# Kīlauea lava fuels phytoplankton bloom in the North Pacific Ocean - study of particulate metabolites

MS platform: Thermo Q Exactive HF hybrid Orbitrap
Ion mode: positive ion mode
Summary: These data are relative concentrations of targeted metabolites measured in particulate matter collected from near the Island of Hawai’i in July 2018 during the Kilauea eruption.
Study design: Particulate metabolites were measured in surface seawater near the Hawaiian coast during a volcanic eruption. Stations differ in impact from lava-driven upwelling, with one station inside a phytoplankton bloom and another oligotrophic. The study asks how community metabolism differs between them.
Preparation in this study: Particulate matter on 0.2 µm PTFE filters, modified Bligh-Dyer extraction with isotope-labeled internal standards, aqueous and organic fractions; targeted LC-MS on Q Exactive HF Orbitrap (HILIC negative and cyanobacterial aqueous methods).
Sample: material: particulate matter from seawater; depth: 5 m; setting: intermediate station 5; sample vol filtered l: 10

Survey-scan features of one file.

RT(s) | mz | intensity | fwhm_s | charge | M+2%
124 | 111.5220 | 4.9e4 | 3 | - | -
124 | 113.0359 | 3.9e4 | 8 | - | -
124 | 210.9978 | 3.7e4 | 5 | - | -
124 | 150.0852 | 1.8e5 | 3 | 1 | -
124 | 168.0958 | 1.7e5 | 3 | 1 | -
124 | 167.0339 | 5.3e4 | 4 | - | -
124 | 190.0777 | 4.9e4 | 3 | - | -
124 | 189.0159 | 4.4e4 | 2 | - | -
124 | 101.0533 | 3.8e4 | 16 | - | -
125 | 183.9885 | 6.5e4 | 11 | - | -
125 | 169.0859 | 5.1e4 | 100 | - | -
125 | 160.0226 | 4.8e4 | 2 | - | -
125 | 213.2835 | 3.7e4 | 16 | - | -
125 | 214.9002 | 3.6e4 | 16 | - | -
126 | 98.0141 | 4.1e4 | 6 | - | -
126 | 349.1834 | 6.1e5 | 4 | 1 | -
126 | 327.2014 | 5.4e5 | 4 | 1 | -
126 | 160.0226 | 4.9e4 | 3 | - | -
126 | 365.1574 | 4.3e4 | 3 | - | -
126 | 172.9963 | 4.1e4 | 6 | - | -
126 | 372.2594 | 2.2e5 | 4 | 1 | -
126 | 117.9598 | 9.4e4 | 127 | - | -
126 | 99.0141 | 8.4e4 | 11 | - | -
126 | 180.5747 | 4.6e4 | 5 | - | -
126 | 301.8884 | 3.4e4 | 24 | - | -
127 | 141.9836 | 9.9e4 | 8 | - | -
127 | 140.5337 | 3.4e4 | 24 | - | -
127 | 185.1173 | 3.2e4 | 7 | - | -
127 | 108.5179 | 4.9e4 | 62 | - | -
127 | 222.6238 | 4.5e4 | 3 | - | -
127 | 173.9596 | 4.3e4 | 25 | - | -
127 | 140.9958 | 3.9e4 | 72 | - | -
127 | 124.0871 | 3.3e4 | 41 | - | -
128 | 314.0918 | 8.6e4 | 2 | - | -
128 | 111.5221 | 4.4e4 | 3 | - | -
128 | 97.9692 | 3.2e4 | 5 | - | -
128 | 298.0969 | 9.0e4 | 3 | - | -
128 | 253.1911 | 7.0e4 | 3 | - | -
128 | 240.0544 | 3.9e4 | 2 | - | -
128 | 404.2492 | 3.4e4 | 5 | - | -
129 | 183.0629 | 4.5e4 | 3 | - | -
129 | 111.5220 | 5.8e4 | 2 | - | -
129 | 111.0206 | 5.7e5 | 20 | - | -
129 | 186.9810 | 6.8e4 | 123 | - | -
129 | 224.0118 | 3.5e4 | 35 | - | -
130 | 136.0758 | 4.8e4 | 6 | - | -
130 | 214.0638 | 4.1e4 | 14 | - | -
131 | 363.1625 | 5.8e4 | 3 | - | -
131 | 214.1153 | 3.9e4 | 6 | - | -
131 | 321.1576 | 3.3e4 | 3 | - | -
131 | 358.2072 | 1.5e5 | 3 | - | -
131 | 94.5463 | 1.9e5 | 5 | - | -
131 | 172.9962 | 4.5e4 | 3 | - | -
132 | 227.1754 | 7.4e5 | 4 | 1 | -
132 | 110.5220 | 1.9e5 | 16 | - | -
132 | 195.1017 | 3.6e4 | 13 | - | -
132 | 249.1573 | 7.1e4 | 4 | - | -
132 | 160.0228 | 5.5e4 | 9 | - | -
133 | 180.5746 | 5.6e4 | 6 | - | -
133 | 284.1492 | 2.1e5 | 4 | 1 | -
133 | 141.9834 | 8.0e4 | 1 | - | -
133 | 161.0961 | 3.5e4 | 125 | - | -
134 | 111.5221 | 6.4e4 | 2 | - | -
134 | 109.0420 | 3.6e4 | 10 | - | -
134 | 208.5750 | 3.3e4 | 18 | - | -
135 | 180.5744 | 4.3e4 | 5 | - | -
136 | 141.9834 | 8.2e4 | 2 | - | -
136 | 158.1176 | 3.6e4 | 6 | - | -
136 | 372.1864 | 4.2e4 | 5 | - | -
137 | 172.9963 | 4.4e4 | 10 | - | -
137 | 214.1151 | 3.7e4 | 5 | - | -
137 | 94.5464 | 1.8e5 | 8 | - | -
137 | 141.9835 | 8.5e4 | 2 | - | -
137 | 111.5221 | 5.1e4 | 5 | - | -
138 | 103.0507 | 3.8e4 | 3 | - | -
138 | 104.0091 | 3.6e4 | 20 | - | -
138 | 156.1019 | 5.2e4 | 4 | - | -
138 | 222.6237 | 4.1e4 | 2 | - | -
139 | 174.1125 | 6.4e4 | 5 | - | -
139 | 141.9835 | 9.1e4 | 1 | - | -
139 | 128.1072 | 5.3e4 | 9 | - | -
139 | 180.5744 | 5.1e4 | 6 | - | -
140 | 155.0702 | 5.7e4 | 16 | - | -
141 | 94.5461 | 2.2e5 | 5 | - | -
141 | 245.1861 | 1.1e5 | 4 | - | -
141 | 222.6218 | 7.0e4 | 9 | - | -
141 | 111.5219 | 5.6e4 | 2 | - | -
141 | 256.9840 | 3.3e4 | 4 | - | -
141 | 101.0533 | 3.2e4 | 9 | - | -
141 | 99.0141 | 7.2e4 | 20 | - | -
141 | 147.6417 | 6.4e4 | 3 | - | -
141 | 174.0696 | 6.0e4 | 3 | - | -
142 | 134.0935 | 2.3e5 | 4 | - | -
142 | 181.1273 | 6.4e4 | 4 | - | -
142 | 181.9882 | 4.8e4 | 117 | - | -
142 | 140.5337 | 3.9e4 | 19 | - | -
142 | 138.9065 | 3.3e4 | 10 | - | -
142 | 146.0918 | 1.1e5 | 3 | - | -
142 | 245.1587 | 9.1e4 | 4 | - | -
142 | 118.0733 | 7.1e4 | 3 | - | -
142 | 133.0856 | 5.8e4 | 3 | - | -
142 | 90.5075 | 4.2e4 | 11 | - | -
142 | 163.1168 | 4.1e4 | 3 | - | -
142 | 378.2148 | 4.0e4 | 3 | - | -
142 | 99.9804 | 3.3e4 | 3 | - | -
142 | 119.0796 | 3.2e4 | 2 | - | -
142 | 111.0206 | 5.8e5 | 68 | - | -
142 | 121.0952 | 1.0e5 | 4 | - | -
142 | 183.9885 | 7.6e4 | 16 | - | -
142 | 117.0670 | 4.0e4 | 2 | - | -
142 | 214.0636 | 3.8e4 | 3 | - | -
142 | 119.0703 | 3.5e4 | 2 | - | -
143 | 164.1263 | 5.8e5 | 3 | - | -
143 | 146.0934 | 1.8e5 | 3 | - | -
143 | 135.9702 | 4.0e4 | 32 | - | -
143 | 101.0795 | 3.6e4 | 30 | - | -
143 | 152.9472 | 3.5e4 | 13 | - | -
143 | 119.0717 | 3.4e4 | 2 | - | -
143 | 178.9907 | 1.1e5 | 103 | - | -
143 | 112.9671 | 7.7e4 | 158 | - | -
143 | 172.9961 | 4.4e4 | 5 | - | -
143 | 208.1333 | 3.3e4 | 31 | - | -
143 | 244.9016 | 3.2e4 | 9 | - | -
143 | 216.0961 | 1.3e5 | 66 | - | -
143 | 222.6238 | 6.8e4 | 7 | - | -
143 | 110.0604 | 3.7e4 | 59 | - | -
143 | 213.0774 | 3.7e4 | 65 | - | -
144 | 94.5466 | 1.7e5 | 7 | - | -
144 | 180.5748 | 5.3e4 | 3 | - | -
144 | 142.1228 | 3.5e4 | 5 | - | -
144 | 245.0956 | 3.4e4 | 82 | - | -
144 | 186.1853 | 3.3e4 | 14 | - | -
144 | 151.0915 | 9.8e4 | 4 | - | -
144 | 223.0966 | 9.6e4 | 224 | - | -
144 | 133.9748 | 8.2e4 | 131 | - | -
144 | 197.0970 | 7.7e4 | 4 | - | -
144 | 169.9977 | 7.1e4 | 242 | - | -
144 | 160.1333 | 5.1e4 | 3 | - | -
144 | 158.1540 | 3.5e4 | 3 | - | -
144 | 215.9833 | 3.3e4 | 37 | - | -
145 | 214.9002 | 4.1e4 | 6 | - | -
145 | 298.0421 | 3.6e4 | 9 | - | -
145 | 228.0689 | 3.6e5 | 293 | - | -
145 | 139.9879 | 3.2e5 | 223 | - | -
145 | 331.9160 | 3.5e4 | 21 | - | -
145 | 190.8482 | 3.3e4 | 66 | - | -
146 | 141.9836 | 9.9e4 | 9 | - | -
146 | 200.9913 | 6.5e4 | 66 | - | -
146 | 301.8884 | 3.5e4 | 14 | - | -
146 | 118.9676 | 3.4e4 | 36 | - | -
146 | 111.5219 | 5.5e4 | 3 | - | -
146 | 161.9696 | 3.7e4 | 64 | - | -
146 | 115.9644 | 2.5e5 | 141 | - | -
146 | 200.9724 | 1.6e5 | 160 | - | -
146 | 126.9722 | 1.4e5 | 127 | - | -
146 | 160.0228 | 6.4e4 | 7 | - | -
146 | 125.9644 | 6.1e4 | 97 | - | -
146 | 149.9561 | 3.7e4 | 21 | - | -
146 | 226.8909 | 3.2e4 | 50 | - | -
147 | 110.5221 | 1.8e5 | 31 | - | -
147 | 195.9935 | 1.5e5 | 631 | - | -
147 | 180.5746 | 5.1e4 | 9 | - | -
147 | 295.1654 | 3.2e4 | 3 | - | -
147 | 135.9454 | 3.2e4 | 45 | - | -
147 | 173.9588 | 3.2e4 | 13 | - | -
148 | 190.0724 | 2.5e5 | 5 | 1 | -
148 | 265.1547 | 4.3e4 | 4 | - | -
148 | 94.5463 | 1.6e5 | 5 | - | -
149 | 214.0636 | 4.6e4 | 9 | - | -
149 | 154.9669 | 4.0e4 | 21 | - | -
149 | 183.9882 | 5.3e4 | 2 | - | -
149 | 171.1015 | 4.9e4 | 10 | - | -
149 | 95.5460 | 3.4e4 | 25 | - | -
149 | 111.5220 | 5.9e4 | 4 | - | -
149 | 214.1150 | 5.0e4 | 11 | - | -
150 | 172.9962 | 4.4e4 | 9 | - | -
150 | 160.0227 | 5.6e4 | 2 | - | -
150 | 171.1008 | 4.0e4 | 7 | - | -
151 | 94.5461 | 2.0e5 | 9 | - | -
151 | 111.5222 | 5.4e4 | 5 | - | -
151 | 183.9885 | 5.6e4 | 9 | - | -
151 | 124.0395 | 4.0e4 | 69 | - | -
152 | 99.0141 | 9.2e4 | 3 | - | -
153 | 152.0567 | 1.0e5 | 4 | - | -
153 | 213.2836 | 4.3e4 | 6 | - | -
153 | 214.9002 | 3.9e4 | 4 | - | -
153 | 160.9870 | 3.3e4 | 77 | - | -
153 | 119.0360 | 3.8e4 | 28 | - | -
154 | 189.0597 | 3.6e4 | 22 | - | -
155 | 141.9835 | 8.3e4 | 2 | - | -
155 | 103.0507 | 3.6e4 | 32 | - | -
155 | 245.1861 | 9.3e4 | 4 | - | -
156 | 230.1057 | 6.1e4 | 5 | - | -
156 | 179.1310 | 3.9e4 | 6 | - | -
156 | 213.9695 | 3.9e4 | 58 | - | -
156 | 173.9588 | 3.4e4 | 11 | - | -
156 | 171.1015 | 4.8e4 | 7 | - | -
156 | 291.1057 | 4.0e4 | 62 | - | -
156 | 295.1654 | 3.9e4 | 4 | - | -
156 | 212.0950 | 3.6e4 | 6 | - | -
157 | 256.0444 | 5.8e4 | 6 | - | -
157 | 99.0141 | 6.9e4 | 2 | - | -
157 | 222.6220 | 5.1e4 | 12 | - | -
157 | 108.0578 | 7.8e4 | 339 | - | -
157 | 258.0424 | 5.4e4 | 6 | - | -
158 | 160.0229 | 6.1e4 | 18 | - | -
159 | 191.0308 | 5.8e4 | 4 | - | -
159 | 214.1154 | 4.6e4 | 16 | - | -
159 | 111.5222 | 4.3e4 | 6 | - | -
159 | 206.0673 | 1.6e5 | 4 | - | -
159 | 99.0140 | 6.2e4 | 3 | - | -
159 | 214.0639 | 3.8e4 | 6 | - | -
160 | 171.1009 | 4.4e4 | 5 | - | -
160 | 101.0965 | 3.7e4 | 110 | - | -
160 | 272.9616 | 3.2e4 | 28 | - | -
160 | 141.9834 | 7.2e4 | 5 | - | -
160 | 94.5465 | 1.6e5 | 15 | - | -
160 | 94.5472 | 1.3e5 | 7 | - | -
161 | 195.1017 | 3.2e4 | 18 | - | -
161 | 99.0141 | 7.3e4 | 3 | - | -
162 | 213.2838 | 4.0e4 | 13 | - | -
162 | 214.8999 | 3.8e4 | 6 | - | -
162 | 180.5748 | 4.4e4 | 9 | - | -
163 | 102.0135 | 1.4e5 | 233 | - | -
163 | 265.0157 | 3.3e4 | 9 | - | -
164 | 141.9836 | 9.4e4 | 6 | - | -
164 | 90.5075 | 3.2e4 | 20 | - | -
165 | 245.1587 | 8.4e4 | 3 | - | -
165 | 111.5220 | 4.5e4 | 4 | - | -
166 | 195.0877 | 5.2e4 | 176 | - | -
166 | 171.1015 | 4.1e4 | 5 | - | -
167 | 172.9963 | 4.5e4 | 13 | - | -
167 | 157.1224 | 3.2e4 | 34 | - | -
167 | 180.5739 | 3.4e4 | 6 | - | -
168 | 416.2857 | 1.1e5 | 5 | - | -
168 | 393.2097 | 2.1e5 | 5 | 1 | -
168 | 371.2278 | 2.0e5 | 5 | 1 | -
168 | 150.0142 | 4.1e5 | 216 | - | -
168 | 99.0142 | 7.7e4 | 9 | - | -
169 | 94.5462 | 1.5e5 | 7 | - | -
169 | 141.9835 | 6.9e4 | 2 | - | -
169 | 189.0597 | 3.2e4 | 14 | - | -
169 | 111.5219 | 4.7e4 | 3 | - | -
170 | 141.9835 | 7.8e4 | 2 | - | -
171 | 229.0723 | 4.5e4 | 158 | - | -
171 | 214.9001 | 3.6e4 | 6 | - | -
171 | 185.1173 | 3.4e4 | 44 | - | -
172 | 172.9961 | 3.7e4 | 6 | - | -
172 | 222.6235 | 3.9e4 | 7 | - | -
173 | 94.5467 | 1.3e5 | 7 | - | -
173 | 180.5747 | 4.7e4 | 8 | - | -
173 | 214.1152 | 4.4e4 | 4 | - | -
174 | 94.5464 | 1.5e5 | 5 | - | -
174 | 141.9836 | 7.4e4 | 5 | - | -
175 | 148.0185 | 3.6e5 | 270 | - | -
175 | 190.9793 | 3.3e4 | 34 | - | -
175 | 402.2336 | 1.1e5 | 4 | - | -
175 | 273.1268 | 4.5e4 | 137 | - | -
175 | 111.5221 | 4.1e4 | 5 | - | -
175 | 171.1015 | 3.5e4 | 5 | - | -
176 | 180.5742 | 3.6e4 | 4 | - | -
177 | 94.5464 | 1.5e5 | 6 | - | -
178 | 141.9835 | 7.4e4 | 3 | - | -
178 | 172.9951 | 3.7e4 | 9 | - | -
178 | 139.9822 | 6.3e4 | 188 | - | -
178 | 222.6221 | 4.9e4 | 17 | - | -
178 | 223.0635 | 3.9e4 | 99 | - | -
179 | 98.9846 | 6.5e4 | 8 | - | -
179 | 163.1329 | 9.1e4 | 14 | - | -
179 | 141.9836 | 7.2e4 | 2 | - | -
179 | 190.0321 | 5.5e4 | 4 | - | -
180 | 94.5464 | 1.6e5 | 6 | - | -
180 | 109.0421 | 3.3e4 | 15 | - | -
180 | 151.0754 | 3.4e4 | 107 | - | -
181 | 124.0414 | 4.1e5 | 15 | - | -
181 | 325.1758 | 1.5e5 | 4 | - | -
181 | 180.5739 | 4.4e4 | 8 | - | -
181 | 111.5221 | 5.2e4 | 8 | - | -
181 | 99.0141 | 7.2e4 | 11 | - | -
181 | 100.0333 | 5.1e4 | 11 | - | -
182 | 214.0697 | 9.6e4 | 4 | - | -
182 | 141.9835 | 6.8e4 | 3 | - | -
182 | 171.1015 | 3.8e4 | 13 | - | -
182 | 219.0475 | 3.7e5 | 168 | - | -
182 | 159.0111 | 5.7e4 | 61 | - | -
183 | 213.2835 | 5.4e4 | 10 | - | -
183 | 232.1197 | 5.2e4 | 45 | - | -
183 | 180.5747 | 4.8e4 | 7 | - | -
183 | 214.9001 | 4.7e4 | 11 | - | -
183 | 298.0421 | 3.7e4 | 15 | - | -
183 | 416.2127 | 5.5e4 | 4 | - | -
183 | 184.5399 | 4.8e4 | 15 | - | -
183 | 222.6222 | 5.0e4 | 8 | - | -
184 | 110.5220 | 1.5e5 | 11 | - | -
184 | 214.0639 | 5.1e4 | 13 | - | -
184 | 111.5221 | 5.6e4 | 5 | - | -
184 | 119.0858 | 5.0e4 | 53 | - | -
184 | 197.0970 | 1.3e5 | 4 | - | -
184 | 214.1152 | 5.2e4 | 16 | - | -
185 | 216.0962 | 1.5e5 | 34 | - | -
185 | 151.0915 | 1.2e5 | 4 | - | -
185 | 172.9963 | 4.7e4 | 7 | - | -
185 | 191.9780 | 3.9e4 | 192 | - | -
185 | 99.5316 | 4.3e5 | 224 | - | -
185 | 99.0141 | 6.9e4 | 4 | - | -
185 | 178.0801 | 4.5e4 | 4 | - | -
185 | 150.5603 | 3.4e4 | 3 | - | -
185 | 196.0907 | 5.2e5 | 4 | 1 | -
185 | 150.0852 | 5.1e5 | 4 | 1 | -
185 | 218.0726 | 1.6e5 | 4 | 1 | -
185 | 165.0458 | 3.8e4 | 10 | - | -
185 | 173.9594 | 3.2e4 | 22 | - | -
186 | 135.0441 | 4.9e4 | 22 | - | -
186 | 113.0964 | 4.2e4 | 6 | - | -
186 | 124.0414 | 3.5e5 | 5 | - | -
186 | 94.5461 | 1.3e5 | 10 | - | -
186 | 141.9835 | 5.8e4 | 5 | - | -
188 | 99.0141 | 6.5e4 | 4 | - | -
189 | 98.0140 | 4.0e4 | 76 | - | -
189 | 433.5310 | 3.2e4 | 5 | - | -
190 | 183.9886 | 6.6e4 | 71 | - | -
190 | 172.9962 | 3.4e4 | 5 | - | -
190 | 122.0195 | 3.9e5 | 177 | - | -
191 | 141.9834 | 6.2e4 | 7 | - | -
191 | 439.1016 | 3.8e4 | 5 | - | -
193 | 124.0414 | 3.6e5 | 7 | - | -
193 | 222.6226 | 4.8e4 | 16 | - | -
194 | 94.5461 | 1.4e5 | 4 | - | -
194 | 151.0965 | 4.3e4 | 33 | - | -
195 | 111.5222 | 5.3e4 | 8 | - | -
195 | 171.1013 | 3.2e4 | 1 | - | -
196 | 94.5461 | 1.6e5 | 4 | - | -
197 | 222.6238 | 4.0e4 | 4 | - | -
197 | 393.1531 | 5.3e4 | 4 | - | -
197 | 406.5736 | 3.5e4 | 3 | - | -
197 | 172.9957 | 3.5e4 | 6 | - | -
197 | 334.1398 | 3.3e4 | 4 | - | -
198 | 330.2387 | 4.8e4 | 4 | - | -
198 | 141.9833 | 5.5e4 | 3 | - | -
198 | 216.0957 | 1.1e5 | 7 | - | -
199 | 149.9561 | 3.8e4 | 21 | - | -
200 | 124.0413 | 3.7e5 | 14 | - | -
200 | 255.9442 | 5.6e4 | 188 | - | -
200 | 171.1013 | 3.6e4 | 4 | - | -
200 | 94.5464 | 1.4e5 | 7 | - | -
200 | 214.0639 | 4.4e4 | 8 | - | -
200 | 172.9960 | 4.0e4 | 4 | - | -
200 | 180.5746 | 3.9e4 | 7 | - | -
200 | 295.1024 | 3.8e4 | 4 | - | -
201 | 312.1289 | 1.3e5 | 4 | - | -
201 | 340.1603 | 9.4e4 | 4 | - | -
201 | 111.5221 | 4.3e4 | 3 | - | -
201 | 317.0844 | 7.4e4 | 4 | - | -
203 | 120.0238 | 8.1e5 | 3 | 1 | -
203 | 222.6226 | 4.7e4 | 5 | - | -
203 | 180.5746 | 3.6e4 | 2 | - | -
204 | 171.1016 | 3.6e4 | 10 | - | -
204 | 141.9834 | 6.0e4 | 6 | - | -
204 | 180.5745 | 4.8e4 | 3 | - | -
205 | 124.5438 | 3.3e4 | 6 | - | -
205 | 358.2085 | 3.8e4 | 4 | - | -
205 | 111.5221 | 3.7e4 | 4 | - | -
205 | 213.2835 | 4.0e4 | 6 | - | -
205 | 214.9002 | 3.7e4 | 5 | - | -
206 | 141.9835 | 6.4e4 | 74 | - | -
206 | 199.9966 | 3.4e4 | 239 | - | -
206 | 120.0238 | 8.7e5 | 3 | - | -
206 | 172.9963 | 4.1e4 | 5 | - | -
207 | 172.9949 | 3.7e4 | 6 | - | -
207 | 167.0273 | 4.1e4 | 4 | - | -
208 | 312.1290 | 1.6e5 | 4 | - | -
208 | 340.1604 | 1.1e5 | 4 | - | -
208 | 317.0845 | 7.1e4 | 4 | - | -
208 | 295.1024 | 3.9e4 | 4 | - | -
208 | 94.5459 | 1.6e5 | 3 | - | -
209 | 120.0238 | 7.9e5 | 4 | - | -
211 | 214.1100 | 6.5e4 | 3 | - | -
212 | 124.0414 | 3.4e5 | 3 | - | -
212 | 180.5747 | 4.6e4 | 7 | - | -
213 | 111.5221 | 4.5e4 | 3 | - | -
213 | 120.0238 | 8.0e5 | 3 | - | -
213 | 171.1015 | 3.9e4 | 6 | - | -
214 | 99.0142 | 7.5e4 | 29 | - | -
214 | 418.5527 | 4.6e4 | 11 | - | -
215 | 124.0414 | 3.5e5 | 11 | - | -
215 | 163.0390 | 1.1e5 | 6 | - | -
215 | 111.5222 | 3.8e4 | 6 | - | -
215 | 94.5460 | 1.6e5 | 13 | - | -
215 | 273.1673 | 5.4e4 | 8 | - | -
216 | 172.9963 | 4.0e4 | 9 | - | -
216 | 251.1854 | 3.5e4 | 8 | - | -
217 | 222.6243 | 3.7e4 | 3 | - | -
217 | 116.0022 | 4.0e5 | 307 | - | -
217 | 175.0966 | 3.3e4 | 4 | - | -
218 | 254.0700 | 3.9e4 | 4 | - | -
218 | 415.2539 | 1.5e5 | 4 | 1 | -
218 | 437.2360 | 1.2e5 | 4 | 1 | -
218 | 460.3119 | 9.2e4 | 4 | 1 | -
219 | 433.0296 | 1.3e5 | 55 | - | -
219 | 171.0996 | 3.4e4 | 21 | - | -
